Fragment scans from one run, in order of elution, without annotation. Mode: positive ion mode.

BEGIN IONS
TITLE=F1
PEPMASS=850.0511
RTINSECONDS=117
225.9389 5
228.9263 6
236.9612 9
248.9172 7
256.9714 6
317.9475 4
342.9256 5
348.9652 4
359.9497 8
375.9304 4
390.9830 6
409.9496 7
451.9630 5
543.9829 7
563.9576 8
565.9719 5
655.9764 7
675.9845 17
807.9968 100
809.0043 23
810.0051 7
850.0555 48
END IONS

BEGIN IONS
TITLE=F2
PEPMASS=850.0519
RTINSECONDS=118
155.9804 4
228.9148 5
229.9236 4
230.9284 3
245.9391 4
297.9223 3
319.9315 6
340.9311 3
349.9794 3
386.9904 3
411.9460 5
471.9516 4
523.9577 4
543.9586 8
561.2888 3
563.9581 5
564.9458 4
584.9781 6
675.9952 5
808.0059 100
809.0034 18
850.0507 33
END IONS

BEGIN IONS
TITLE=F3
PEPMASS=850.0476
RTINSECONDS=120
180.0644 3
208.9274 4
227.9258 3
248.9142 3
254.9705 3
277.9203 3
319.9305 6
328.9742 6
358.9557 3
431.9564 4
451.9631 6
471.9538 3
543.9694 6
563.9499 4
583.9761 4
675.9828 15
695.9742 4
765.9642 5
808.0016 100
809.0025 17
810.0051 4
850.0460 46
END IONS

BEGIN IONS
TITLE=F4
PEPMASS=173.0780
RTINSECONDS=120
154.9675 6
155.1112 12
173.0788 100
END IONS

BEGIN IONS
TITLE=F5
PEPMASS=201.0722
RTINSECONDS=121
91.0384 100
148.0011 20
164.1162 15
166.0975 22
169.0558 17
176.9671 9
183.1021 16
185.1092 5
201.0715 32
END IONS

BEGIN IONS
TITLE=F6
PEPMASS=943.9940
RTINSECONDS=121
486.9182 5
494.9893 4
556.0001 4
566.9543 3
598.1444 3
632.1606 4
666.7678 5
676.9420 2
759.1916 3
943.9888 100
END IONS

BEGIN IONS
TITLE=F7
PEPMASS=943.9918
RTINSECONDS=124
191.0249 4
256.2155 7
275.2051 5
342.8896 4
609.0817 3
634.6270 4
664.6697 4
790.0143 2
791.2984 2
851.1118 1
941.0145 4
943.9926 100
END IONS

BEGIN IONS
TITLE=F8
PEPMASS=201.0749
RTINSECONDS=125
75.0459 19
91.0421 35
148.0131 29
156.9762 20
169.0514 27
169.9806 27
176.9719 25
201.0741 100
END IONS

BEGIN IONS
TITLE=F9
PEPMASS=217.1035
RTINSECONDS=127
97.9900 15
154.9888 15
155.1429 29
183.0870 5
189.1113 24
217.1026 100
END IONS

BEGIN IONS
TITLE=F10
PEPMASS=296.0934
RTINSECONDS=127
149.0240 16
181.1531 9
204.0906 13
215.1960 4
233.2307 16
236.0643 5
237.1517 10
257.2419 10
268.0755 10
279.1658 11
290.1157 12
296.0890 100
END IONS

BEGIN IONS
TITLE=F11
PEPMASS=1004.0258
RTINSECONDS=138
80.0510 10
345.9442 4
446.8230 3
705.9403 5
724.7413 4
741.9725 5
757.9630 2
772.7676 6
779.4501 4
836.9702 4
851.5695 4
921.9888 3
929.8507 6
943.9939 100
945.0007 21
END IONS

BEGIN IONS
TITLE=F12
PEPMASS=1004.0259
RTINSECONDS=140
80.9506 10
82.0644 15
83.0223 7
84.0818 10
215.0950 12
313.1923 11
430.8793 6
518.2377 9
561.0257 5
645.1420 3
747.5784 3
824.8551 5
917.7938 8
921.9960 7
923.9934 5
926.2599 4
943.9917 100
944.9908 30
987.4541 4
1000.0204 2
END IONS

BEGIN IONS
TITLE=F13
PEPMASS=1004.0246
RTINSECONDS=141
84.0826 15
485.0690 7
493.2189 6
692.3201 4
759.3467 7
769.7313 3
908.9299 4
921.9526 9
922.0214 5
943.2136 7
943.9999 100
944.9935 40
945.9636 6
946.0329 6
END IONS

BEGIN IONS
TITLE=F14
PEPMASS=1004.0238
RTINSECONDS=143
84.0796 10
522.8865 4
555.6049 4
644.8715 3
651.0523 5
656.7871 5
923.7368 2
935.2523 4
943.9869 100
945.0099 14
945.9197 3
946.0331 4
END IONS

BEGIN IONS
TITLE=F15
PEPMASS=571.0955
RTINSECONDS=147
293.0140 20
301.0720 100
302.0765 18
END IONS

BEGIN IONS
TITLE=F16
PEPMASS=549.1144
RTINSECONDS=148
186.0344 6
204.0440 12
279.0907 100
280.0943 12
281.0851 6
END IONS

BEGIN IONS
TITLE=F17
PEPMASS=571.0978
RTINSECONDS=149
293.0136 14
295.0097 2
301.0719 100
302.0747 12
303.0675 4
END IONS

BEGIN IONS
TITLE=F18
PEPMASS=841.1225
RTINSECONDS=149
279.0911 4
293.0146 36
294.0154 3
301.0736 100
302.0771 12
303.0664 5
571.0944 11
572.0931 3
END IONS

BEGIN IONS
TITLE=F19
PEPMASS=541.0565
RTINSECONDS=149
92.0483 3
108.0462 5
156.0114 24
177.9748 3
271.0311 100
272.0344 13
273.0269 9
END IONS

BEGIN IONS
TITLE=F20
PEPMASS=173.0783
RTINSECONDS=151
100.0791 13
149.9394 7
150.0142 9
173.0794 100
END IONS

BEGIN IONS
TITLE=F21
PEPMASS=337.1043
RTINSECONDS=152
124.9883 17
154.0916 17
155.1734 12
196.0582 14
233.1303 15
237.0998 11
277.2008 11
278.2555 11
303.1524 12
311.1321 12
315.3484 17
319.2322 15
319.2822 14
331.2021 11
335.0190 15
337.1057 100
END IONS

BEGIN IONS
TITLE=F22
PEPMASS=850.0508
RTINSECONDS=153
235.9489 4
236.9675 4
248.9123 7
287.9953 4
299.9339 4
319.9411 9
340.9102 4
341.9420 7
411.9456 5
412.0003 4
431.9403 4
441.9879 4
451.9615 5
523.9531 6
543.9621 9
563.9671 7
583.9722 4
675.9682 11
765.9719 4
807.9999 100
809.0023 16
850.0513 29
END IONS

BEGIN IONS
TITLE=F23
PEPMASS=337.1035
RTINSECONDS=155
106.0350 17
297.0529 9
311.2076 14
318.2862 18
331.2129 11
335.1697 11
335.2527 15
337.1084 100
END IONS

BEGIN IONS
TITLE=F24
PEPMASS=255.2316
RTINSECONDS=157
95.0876 27
97.1007 46
109.0980 29
124.1179 33
135.1125 43
139.1561 45
143.1105 34
149.1348 34
153.1269 31
157.1260 29
163.1510 26
170.1532 23
185.1517 32
199.1642 22
212.9259 23
219.2084 100
235.8457 18
236.0672 26
237.1487 43
237.1829 42
237.2160 61
239.1468 69
END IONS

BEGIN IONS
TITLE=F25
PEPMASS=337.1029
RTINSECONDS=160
131.0037 15
137.0945 11
151.0916 12
178.0178 13
223.2101 19
239.1437 16
267.2083 4
295.1965 8
318.2072 10
320.1639 12
321.2115 12
331.2251 12
337.1032 100
END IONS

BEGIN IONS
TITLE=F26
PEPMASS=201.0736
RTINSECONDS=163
91.0374 100
114.9817 11
115.0771 19
177.9813 18
183.8090 6
184.1001 12
185.1642 21
201.0710 26
END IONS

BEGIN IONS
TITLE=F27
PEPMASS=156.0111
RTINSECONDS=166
92.0506 51
108.0446 100
156.0139 61
END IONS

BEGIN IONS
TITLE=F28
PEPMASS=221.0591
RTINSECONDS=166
95.0824 7
169.0604 7
177.0548 13
184.0715 9
186.0893 7
187.0884 8
198.9546 2
219.0447 9
221.0595 100
END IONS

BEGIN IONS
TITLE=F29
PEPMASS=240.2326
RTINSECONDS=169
90.9806 13
97.1002 31
99.0466 48
175.0307 40
176.9402 44
179.0663 25
181.0845 100
200.1982 22
223.1734 39
END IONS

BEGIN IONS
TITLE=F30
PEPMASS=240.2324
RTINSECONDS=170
97.1048 16
109.1006 19
125.0982 15
131.0327 10
135.9878 15
136.0790 20
189.1638 9
202.9959 11
212.0103 10
219.1100 12
221.2215 13
223.1322 14
240.2284 100
END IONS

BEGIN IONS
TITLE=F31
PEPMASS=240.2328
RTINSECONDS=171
123.1151 11
167.1418 10
179.1408 9
202.9718 15
222.2252 8
240.2337 100
END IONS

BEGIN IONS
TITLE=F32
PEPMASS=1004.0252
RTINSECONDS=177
483.0702 8
545.9591 6
560.9647 10
584.6527 5
668.7073 4
882.8743 5
922.0125 12
927.2986 2
931.7652 3
944.0000 100
944.2509 5
945.0089 23
945.9837 5
998.3759 7
END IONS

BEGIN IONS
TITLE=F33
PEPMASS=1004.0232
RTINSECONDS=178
84.0810 8
266.8738 6
320.9286 4
381.9754 6
447.8451 8
568.3580 7
748.9674 6
795.2202 7
835.0391 8
922.9391 9
928.0898 2
943.9893 100
944.2746 5
944.9968 38
946.0267 4
END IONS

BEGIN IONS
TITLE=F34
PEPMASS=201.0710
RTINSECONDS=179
91.0410 66
166.1166 22
176.9842 16
201.0724 100
END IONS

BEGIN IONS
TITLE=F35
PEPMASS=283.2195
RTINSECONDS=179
97.0622 94
97.0997 100
99.1146 62
222.9611 51
225.0742 51
225.1468 56
236.2079 20
243.2394 74
247.0023 43
261.0064 64
265.1974 64
281.1675 76
281.2134 47
END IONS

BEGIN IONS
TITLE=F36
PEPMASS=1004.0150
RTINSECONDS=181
86.0585 20
401.0122 5
565.2183 9
585.4370 8
714.9888 9
881.9737 10
883.0966 8
921.9924 7
943.8508 6
944.0004 100
944.5895 4
944.9917 35
945.9656 12
946.0273 12
947.3359 3
END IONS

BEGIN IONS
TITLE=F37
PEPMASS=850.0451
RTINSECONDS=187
175.9921 6
245.9347 3
254.9712 5
291.9375 4
319.9471 4
320.9224 4
339.9365 3
378.0128 4
402.9706 5
441.9730 3
451.9550 4
470.9487 4
540.0695 3
543.9678 3
563.9573 6
655.9615 3
675.9725 10
676.9938 11
808.0029 100
809.0122 32
810.0046 3
850.0560 27
END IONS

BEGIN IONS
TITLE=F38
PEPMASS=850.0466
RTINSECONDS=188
194.9493 4
230.9780 6
277.9653 5
299.9318 3
308.9597 4
319.9378 4
322.9255 5
328.9764 8
359.9398 6
412.9889 5
451.9579 6
509.0295 4
543.9475 6
543.9794 6
563.9630 5
564.9615 4
583.9778 9
655.9742 4
675.9830 20
808.0031 100
809.0208 23
850.0472 67
END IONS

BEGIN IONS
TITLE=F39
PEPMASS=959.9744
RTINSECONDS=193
163.0004 13
206.9384 22
333.9112 17
350.9840 14
360.8076 14
374.9030 21
451.0679 10
554.0798 15
562.5200 7
563.6473 22
565.9499 26
570.7637 16
602.9009 21
609.3224 13
623.9512 7
691.9565 16
699.9326 15
715.7703 14
789.9493 12
834.6552 14
958.0046 35
959.9614 100
END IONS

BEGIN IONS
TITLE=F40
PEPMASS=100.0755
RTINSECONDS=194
88.0057 25
100.0750 100
END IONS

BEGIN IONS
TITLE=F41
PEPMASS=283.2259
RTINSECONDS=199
140.0694 14
153.1275 17
191.9197 14
218.9300 21
240.2287 6
241.2401 6
243.2358 40
249.1400 16
261.2380 10
265.2473 15
281.2083 16
281.2484 24
283.2302 100
END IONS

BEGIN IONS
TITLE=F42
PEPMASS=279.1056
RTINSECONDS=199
81.0295 12
99.0013 31
105.0701 21
149.0230 29
150.0275 16
153.0871 16
166.0844 17
173.0413 100
193.1555 12
199.2053 17
211.0103 20
256.9408 16
261.2415 56
262.2041 9
263.2268 17
END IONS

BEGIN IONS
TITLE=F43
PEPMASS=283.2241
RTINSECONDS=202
107.0863 14
129.0885 10
148.1231 14
175.0312 12
191.0709 8
195.1712 11
205.0879 15
222.0692 13
237.2299 10
243.2360 16
246.2290 10
250.7796 9
265.2456 17
266.9955 8
267.2366 15
281.2351 12
283.2270 100
END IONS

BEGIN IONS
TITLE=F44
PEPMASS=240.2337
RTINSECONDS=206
83.0840 20
90.0553 29
129.0968 19
131.0339 20
150.0144 22
175.1477 20
221.1222 15
222.2260 13
223.0603 11
223.1233 26
225.1288 13
240.2360 100
END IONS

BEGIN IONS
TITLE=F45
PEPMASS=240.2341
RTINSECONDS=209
109.0974 89
125.0615 73
155.1447 72
163.1504 100
165.1057 66
177.1647 42
205.1013 39
216.9174 35
END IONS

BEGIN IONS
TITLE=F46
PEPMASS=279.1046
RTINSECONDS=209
107.0724 18
109.1040 21
149.0229 24
167.0926 20
171.1295 16
173.0407 100
174.0448 21
205.0770 17
237.0200 7
249.0703 24
255.1221 18
261.2507 50
262.2328 18
279.1027 13
END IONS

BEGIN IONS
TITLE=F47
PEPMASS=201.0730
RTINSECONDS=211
91.0379 50
167.1077 16
173.0975 38
173.1231 54
177.9779 41
201.0724 100
END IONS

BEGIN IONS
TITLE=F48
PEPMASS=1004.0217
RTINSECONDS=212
84.0789 10
87.0566 5
197.0705 10
255.0953 16
297.1317 13
318.7572 7
349.0202 6
420.7916 7
600.7921 6
647.9316 9
689.9484 7
721.9216 7
724.0391 10
891.9868 7
921.9988 11
922.8741 9
943.9911 100
944.9678 19
945.0665 11
945.9935 14
946.3971 4
953.6960 8
END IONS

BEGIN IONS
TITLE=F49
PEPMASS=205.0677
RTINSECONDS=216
81.0319 7
99.0034 100
112.9869 7
170.0893 15
175.0195 28
177.1999 4
186.0346 6
187.0950 12
205.0694 51
END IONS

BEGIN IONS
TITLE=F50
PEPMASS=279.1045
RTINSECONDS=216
95.0836 16
99.0083 27
108.0685 11
111.1152 20
132.0728 19
147.1196 11
149.0270 14
155.0812 14
157.0519 23
167.0310 22
173.0419 100
180.0338 15
180.1908 5
191.1431 15
241.0714 17
261.1872 11
261.2479 13
262.2423 17
277.2566 10
END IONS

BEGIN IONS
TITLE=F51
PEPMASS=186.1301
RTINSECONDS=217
108.0570 21
129.0763 11
143.9551 20
145.0737 33
145.1039 44
146.9562 23
154.0538 28
161.9605 24
163.1132 98
167.1033 44
169.0536 23
181.1214 17
181.9507 46
183.1383 42
186.1304 100
END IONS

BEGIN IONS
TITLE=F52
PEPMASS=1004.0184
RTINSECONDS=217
197.0747 5
301.8452 6
337.0905 7
377.8864 3
567.6699 5
621.9019 6
689.3058 5
692.0372 4
750.3503 6
835.7226 7
848.0507 6
941.7999 3
943.9879 100
944.1125 3
944.9944 30
945.0548 16
946.0027 3
988.8887 7
END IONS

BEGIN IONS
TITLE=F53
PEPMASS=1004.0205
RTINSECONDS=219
80.9533 11
286.8265 6
344.1923 2
465.0456 4
508.8652 6
514.8243 9
533.0374 4
545.0967 5
790.0468 6
883.9694 7
885.0983 4
933.3103 2
944.0101 100
945.0013 13
END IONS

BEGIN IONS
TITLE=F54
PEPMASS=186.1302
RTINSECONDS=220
99.0585 8
109.0662 6
127.0931 10
128.0899 12
141.0934 8
145.1031 12
161.0281 8
163.0072 9
163.1138 39
167.1046 10
170.0521 8
186.1326 100
END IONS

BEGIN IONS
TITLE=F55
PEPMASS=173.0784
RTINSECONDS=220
154.1295 7
173.0777 100
END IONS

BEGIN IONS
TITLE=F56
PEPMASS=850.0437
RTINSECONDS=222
154.9981 4
246.9180 5
248.9058 5
256.9629 4
299.9308 7
317.9448 5
338.9462 4
368.9871 4
411.9572 4
451.9539 5
503.9447 4
506.9135 5
521.1027 4
543.9622 8
583.9700 5
655.9720 8
675.9680 18
681.5154 4
808.0029 100
808.9941 14
809.0231 18
810.0287 6
END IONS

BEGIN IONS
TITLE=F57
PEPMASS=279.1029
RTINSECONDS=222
107.0702 44
107.9677 33
130.0220 29
149.0216 43
173.0461 77
176.1514 27
181.0825 24
209.1170 22
210.9435 19
219.0956 19
219.1259 18
221.1929 19
251.0739 27
261.2416 100
262.2455 18
277.1638 34
END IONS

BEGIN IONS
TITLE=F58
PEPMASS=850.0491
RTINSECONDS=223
238.9752 8
245.9346 6
298.1790 5
299.9384 4
346.9704 5
359.9432 4
391.9266 7
409.9449 4
431.9484 5
453.9306 4
523.9724 7
543.9604 6
563.9764 4
584.9939 4
655.9813 5
656.9789 4
675.9908 9
695.9761 4
793.0298 4
807.9964 100
809.0004 25
850.0568 27
END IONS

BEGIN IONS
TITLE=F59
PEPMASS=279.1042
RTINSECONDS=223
99.0036 19
107.0704 13
149.0253 61
165.0935 15
173.0437 100
174.0480 28
220.0711 10
233.1943 17
253.0936 15
259.2435 21
261.2376 31
277.1099 12
END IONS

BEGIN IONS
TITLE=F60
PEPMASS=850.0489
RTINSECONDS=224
227.9167 6
232.9200 4
236.9599 7
238.9718 4
248.9089 4
297.1022 5
299.9328 7
324.9306 4
419.9873 4
452.9333 4
460.9897 3
471.9495 4
525.6927 4
543.9644 7
545.9608 4
563.9656 8
675.9708 17
695.9974 4
808.0036 100
809.0019 21
810.0356 4
850.0397 37
END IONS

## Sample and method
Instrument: maXis
Preparation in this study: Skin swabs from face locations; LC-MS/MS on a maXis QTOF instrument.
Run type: pooled QC
Study: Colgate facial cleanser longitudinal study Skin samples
